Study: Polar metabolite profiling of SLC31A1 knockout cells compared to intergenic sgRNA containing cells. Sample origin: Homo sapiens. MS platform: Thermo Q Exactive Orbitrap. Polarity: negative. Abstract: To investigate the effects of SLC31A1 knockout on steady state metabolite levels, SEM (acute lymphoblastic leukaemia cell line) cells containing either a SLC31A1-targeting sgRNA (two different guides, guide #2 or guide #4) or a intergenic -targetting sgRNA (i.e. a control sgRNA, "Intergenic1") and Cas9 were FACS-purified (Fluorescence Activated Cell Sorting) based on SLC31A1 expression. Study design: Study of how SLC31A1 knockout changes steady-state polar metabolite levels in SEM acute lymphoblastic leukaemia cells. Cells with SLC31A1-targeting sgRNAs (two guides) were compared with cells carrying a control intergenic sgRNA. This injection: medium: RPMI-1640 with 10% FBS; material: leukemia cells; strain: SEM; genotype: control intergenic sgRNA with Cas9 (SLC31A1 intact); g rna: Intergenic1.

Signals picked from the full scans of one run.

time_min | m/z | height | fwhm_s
8.87 | 87.009 | 5.8e6 | 18
8.87 | 163.073 | 1.8e6 | 10
8.88 | 337.058 | 4.9e6 | 21
8.90 | 309.063 | 5.8e6 | 13
8.90 | 353.054 | 2.4e6 | 18
8.94 | 130.051 | 1.9e6 | 10
8.94 | 165.032 | 1.7e6 | 12
8.96 | 195.051 | 4.6e6 | 12
8.96 | 129.020 | 4.2e6 | 8
8.96 | 369.085 | 1.8e6 | 12
9.00 | 165.040 | 3.8e8 | 12
9.00 | 339.074 | 1.9e8 | 12
9.00 | 338.078 | 4.8e7 | 12
9.00 | 331.072 | 9.2e6 | 45
9.00 | 373.045 | 3.5e6 | 10
9.00 | 353.070 | 2.5e6 | 12
9.02 | 331.088 | 3.2e6 | 12
9.25 | 115.004 | 8.1e6 | 10
9.31 | 145.062 | 1.7e7 | 10
9.31 | 127.051 | 1.7e6 | 10
9.37 | 94.981 | 1.2e7 | 9
9.38 | 217.035 | 3.7e6 | 12
9.40 | 124.007 | 1.3e7 | 12
9.42 | 101.024 | 1.6e6 | 20
9.44 | 131.046 | 2.2e6 | 8
9.44 | 133.014 | 1.6e6 | 10
9.44 | 145.014 | 1.5e6 | 13
9.46 | 94.981 | 1.3e7 | 82
9.46 | 131.046 | 2.3e6 | 8
9.48 | 123.999 | 4.4e6 | 38
9.52 | 323.062 | 4.2e6 | 14
9.52 | 133.014 | 1.7e6 | 19
9.56 | 188.057 | 5.4e6 | 9
9.56 | 161.046 | 1.5e6 | 9
9.64 | 106.996 | 2.5e6 | 53
9.66 | 277.056 | 2.7e6 | 43
9.69 | 182.010 | 2.5e6 | 23
9.69 | 247.046 | 1.9e6 | 44
9.81 | 214.049 | 1.8e6 | 10
9.83 | 182.059 | 4.7e6 | 13
9.83 | 96.970 | 3.8e6 | 13
9.83 | 244.059 | 2.4e6 | 13
9.83 | 409.099 | 1.8e6 | 39
9.83 | 315.081 | 1.5e6 | 12
9.85 | 146.046 | 9.8e7 | 9
9.85 | 128.035 | 2.5e7 | 12
9.85 | 147.049 | 5.6e6 | 9
9.85 | 130.051 | 2.7e6 | 5
9.85 | 152.060 | 2.1e6 | 9
9.85 | 102.056 | 2.1e6 | 9
9.89 | 174.041 | 4.7e7 | 10
10.00 | 75.009 | 2.6e6 | 3
10.02 | 123.999 | 5.3e6 | 57
10.02 | 132.030 | 2.4e6 | 9
10.02 | 137.041 | 2.2e6 | 9
10.02 | 155.993 | 1.8e6 | 109
10.04 | 506.058 | 2.6e6 | 13
10.06 | 503.054 | 1.9e7 | 12
10.06 | 304.061 | 4.9e6 | 13
10.10 | 75.009 | 7.0e6 | 7
10.10 | 171.006 | 4.7e6 | 9
10.10 | 426.022 | 1.8e6 | 14
10.19 | 164.056 | 3.9e6 | 17
10.31 | 606.074 | 4.6e6 | 13
10.33 | 277.943 | 1.9e7 | 17
10.33 | 117.019 | 3.0e6 | 9
10.35 | 217.035 | 2.6e6 | 13
10.41 | 128.035 | 2.8e6 | 48
10.41 | 111.009 | 2.1e6 | 8
10.44 | 94.981 | 1.0e7 | 180
10.44 | 106.996 | 2.8e6 | 34
10.46 | 191.020 | 1.8e7 | 17
10.46 | 147.030 | 1.7e7 | 24
10.46 | 87.009 | 5.2e6 | 10
10.46 | 209.030 | 4.9e6 | 15
10.46 | 383.047 | 2.5e6 | 13
10.48 | 129.019 | 1.3e7 | 23
10.48 | 409.043 | 5.2e6 | 12
10.48 | 391.033 | 2.9e6 | 12
10.48 | 401.057 | 2.9e6 | 12
10.48 | 419.068 | 1.5e6 | 12
10.50 | 111.009 | 2.8e6 | 12
10.50 | 427.054 | 2.5e6 | 12
10.52 | 75.009 | 6.4e6 | 5
10.54 | 101.024 | 4.4e6 | 7
10.58 | 145.014 | 9.2e6 | 12
10.58 | 425.038 | 4.7e6 | 10
10.58 | 406.031 | 1.5e6 | 10
10.60 | 163.025 | 1.7e7 | 13
10.60 | 75.009 | 1.1e7 | 5
10.60 | 407.027 | 5.6e6 | 12
10.62 | 207.015 | 1.5e7 | 12
10.62 | 423.022 | 6.9e6 | 9
10.62 | 415.037 | 2.1e6 | 8
10.62 | 422.026 | 1.6e6 | 9
10.73 | 105.019 | 1.2e7 | 5
10.73 | 123.999 | 4.9e6 | 35
10.73 | 103.004 | 1.8e6 | 7
10.73 | 87.009 | 1.8e6 | 6
10.75 | 245.971 | 7.5e6 | 10
10.79 | 377.017 | 2.6e6 | 12
10.81 | 395.028 | 2.4e6 | 16
10.83 | 105.019 | 6.1e7 | 6
10.83 | 355.016 | 1.9e6 | 15
10.87 | 177.004 | 1.2e7 | 16
10.87 | 396.972 | 2.8e6 | 13
10.89 | 363.001 | 6.4e7 | 10
10.89 | 362.005 | 1.7e7 | 12
10.89 | 219.032 | 1.5e6 | 13
10.91 | 133.014 | 4.6e7 | 10
10.91 | 179.056 | 1.5e7 | 12
10.91 | 319.012 | 9.6e6 | 9
10.91 | 115.004 | 4.0e6 | 10
10.91 | 318.015 | 2.5e6 | 8
10.91 | 365.053 | 2.5e6 | 10
10.91 | 106.023 | 2.1e6 | 14
10.91 | 291.016 | 1.6e6 | 13
10.91 | 247.027 | 1.5e6 | 12
10.97 | 263.475 | 1.7e6 | 13
11.01 | 505.988 | 1.2e7 | 13
11.01 | 527.957 | 4.4e6 | 13
11.04 | 75.009 | 1.7e6 | 8
11.04 | 229.035 | 1.5e6 | 10
11.10 | 247.046 | 1.9e6 | 10
11.12 | 75.009 | 2.7e6 | 14
11.12 | 217.035 | 1.8e6 | 12
11.18 | 136.033 | 3.3e6 | 7
11.20 | 393.012 | 1.9e7 | 19
11.20 | 392.016 | 5.0e6 | 17
11.20 | 565.049 | 2.5e6 | 12
11.22 | 207.015 | 2.1e7 | 16
11.24 | 135.030 | 8.8e7 | 16
11.24 | 423.022 | 6.0e7 | 13
11.24 | 422.026 | 1.5e7 | 13
11.32 | 105.019 | 2.0e7 | 5
11.37 | 75.009 | 1.6e6 | 3
11.41 | 105.019 | 2.5e7 | 8
11.45 | 75.009 | 1.9e6 | 12
11.49 | 106.996 | 3.2e6 | 23
11.59 | 261.948 | 8.3e6 | 19
11.67 | 118.998 | 1.3e7 | 11
11.67 | 335.043 | 1.6e6 | 14
11.69 | 149.009 | 5.5e6 | 11
11.70 | 201.004 | 4.8e6 | 12
11.72 | 245.030 | 2.1e7 | 13
11.74 | 106.996 | 3.5e6 | 7
11.84 | 123.999 | 7.3e6 | 60
11.88 | 106.996 | 4.4e6 | 11
11.90 | 88.988 | 6.0e6 | 5
11.90 | 313.004 | 5.9e6 | 9
11.90 | 165.040 | 5.7e6 | 12
11.90 | 390.981 | 2.6e6 | 8
11.90 | 312.008 | 1.6e6 | 9
11.92 | 209.030 | 2.9e6 | 12
11.92 | 282.993 | 2.3e6 | 9
11.94 | 88.988 | 2.1e7 | 5
11.94 | 219.015 | 2.5e6 | 11
11.98 | 307.011 | 1.5e6 | 9
12.00 | 158.009 | 2.0e6 | 12
12.04 | 88.988 | 5.7e7 | 11
12.04 | 298.917 | 1.5e7 | 9
12.04 | 220.940 | 1.5e7 | 11
12.04 | 148.955 | 5.8e6 | 11
12.04 | 376.894 | 3.2e6 | 9
12.06 | 482.961 | 2.9e6 | 13
12.08 | 210.972 | 4.4e6 | 15
12.10 | 270.939 | 3.1e6 | 16
12.10 | 287.953 | 2.9e6 | 16
12.11 | 288.950 | 1.2e7 | 16
12.11 | 366.927 | 2.7e6 | 16
12.19 | 219.015 | 2.5e6 | 9
12.23 | 217.035 | 2.4e6 | 12
12.23 | 96.960 | 2.3e6 | 6
12.25 | 140.983 | 4.5e6 | 11
12.25 | 231.015 | 2.2e6 | 11
12.29 | 123.999 | 7.6e6 | 16
12.31 | 372.971 | 4.0e6 | 13
12.31 | 173.009 | 2.2e6 | 12
12.31 | 129.019 | 1.5e6 | 14
12.35 | 191.020 | 4.8e7 | 15
12.35 | 111.009 | 3.6e6 | 11
12.37 | 294.993 | 1.8e6 | 15
12.41 | 207.015 | 1.8e6 | 23
12.43 | 111.009 | 2.7e6 | 8
12.74 | 197.978 | 1.5e6 | 28
12.86 | 123.999 | 1.5e7 | 43
12.88 | 153.997 | 1.0e8 | 50
12.88 | 106.996 | 8.4e6 | 45
12.90 | 197.987 | 2.5e8 | 48
12.94 | 197.978 | 1.5e6 | 14
13.09 | 189.004 | 1.5e6 | 11
13.21 | 116.983 | 7.7e6 | 23
13.43 | 94.981 | 8.3e6 | 22
13.49 | 229.959 | 1.7e6 | 35
13.65 | 172.958 | 4.5e6 | 25
13.69 | 94.981 | 8.2e6 | 16
13.73 | 94.981 | 7.6e6 | 8
13.83 | 320.063 | 2.4e7 | 11
13.83 | 302.052 | 1.5e7 | 11
13.83 | 240.051 | 3.3e6 | 11
